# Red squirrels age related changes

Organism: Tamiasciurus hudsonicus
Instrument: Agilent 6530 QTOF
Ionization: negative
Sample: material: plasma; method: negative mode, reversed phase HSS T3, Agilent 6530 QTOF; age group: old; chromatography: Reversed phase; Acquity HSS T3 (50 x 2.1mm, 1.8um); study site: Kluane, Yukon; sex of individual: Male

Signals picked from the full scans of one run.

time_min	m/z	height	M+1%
21.94	355.203	5.4e3	21
21.94	369.214	4.9e3	28
21.94	285.243	4.6e3	19
21.94	895.515	2.2e3	59
21.94	416.144	1.8e3	-
21.94	426.173	1.8e3	-
21.94	299.152	1.7e3	-
21.94	606.304	4.5e3	37
21.94	309.173	4.0e3	-
21.94	371.223	1.9e3	-
21.94	381.256	1.9e3	-
21.94	321.239	1.7e3	-
21.95	401.251	2.2e3	-
21.96	293.212	4.9e3	-
21.96	433.295	4.5e3	34
21.96	378.258	4.4e3	-
21.96	465.284	4.4e3	28
21.96	431.305	3.2e3	-
21.96	497.293	3.0e3	-
21.97	134.893	3.0e3	-
21.98	498.319	7.7e3	30
21.98	451.305	2.5e3	27
21.98	488.299	1.9e3	-
21.99	816.572	9.3e3	53
21.99	461.256	3.0e3	31
21.99	690.275	2.1e3	-
21.99	768.294	1.9e3	32
21.99	884.561	1.8e3	-
21.99	622.290	6.8e3	34
21.99	700.306	6.2e3	32
22.00	650.278	9.1e3	49
22.00	636.262	9.0e3	43
22.00	249.149	6.8e3	19
22.00	694.286	3.2e3	49
22.00	908.586	2.9e3	46
22.01	389.254	1.1e4	29
22.01	504.310	8.3e3	32
22.02	836.544	2.8e3	55
22.02	173.926	2.8e3	-
22.03	383.224	1.0e4	30
22.03	317.212	8.1e3	19
22.04	544.267	9.2e3	27
22.04	957.594	6.4e3	49
22.04	466.298	1.8e3	-
22.04	656.317	1.1e4	40
22.04	594.303	5.4e3	35
22.04	674.276	3.4e3	-
22.04	660.261	3.1e3	53
22.04	953.565	3.1e3	51
22.04	576.203	2.9e3	39
22.04	602.303	2.7e3	41
22.04	861.550	2.7e3	53
22.04	724.306	2.3e3	39
22.04	325.232	1.9e3	-
22.04	718.282	1.7e3	46
22.04	598.248	1.7e3	-
22.05	380.257	9.4e3	39
22.05	591.347	3.9e3	-
22.05	460.363	3.2e3	-
22.05	646.290	2.5e3	-
22.05	119.908	2.2e3	-
22.05	981.596	2.2e3	50
22.05	163.897	2.1e3	-
22.05	638.325	2.0e3	-
22.05	534.237	1.9e3	-
22.05	485.279	1.9e3	-
22.06	583.326	5.1e3	-
22.06	568.269	4.3e3	-
22.06	498.320	3.0e3	43
22.06	438.264	2.8e3	-
22.06	450.331	2.1e3	-
22.06	397.260	1.9e3	-
22.06	977.564	1.7e3	64
22.06	215.033	1.7e3	-
22.06	600.207	1.7e3	-
22.07	279.164	5.2e3	17
22.07	525.282	4.6e3	-
22.07	553.330	3.5e3	-
22.07	373.094	2.9e3	23
22.07	129.936	2.8e3	-
22.07	98.939	1.8e3	-
22.08	552.325	4.4e3	-
22.08	407.290	4.3e3	-
22.08	174.955	4.2e3	-
22.09	144.923	9.4e3	18
22.09	131.945	4.7e3	-
22.09	378.272	4.3e3	-
22.09	134.893	3.6e3	-
22.09	469.316	2.8e3	-
22.09	309.175	2.7e3	-
22.09	128.949	2.2e3	-
22.09	136.891	1.7e3	-
22.09	311.169	9.8e3	17
22.09	335.220	8.9e3	22
22.09	885.551	3.2e3	51
22.09	463.289	1.9e3	40
22.09	357.259	1.8e3	-
22.09	311.252	1.7e3	-
22.09	575.357	1.7e3	-
22.10	832.569	8.7e3	49
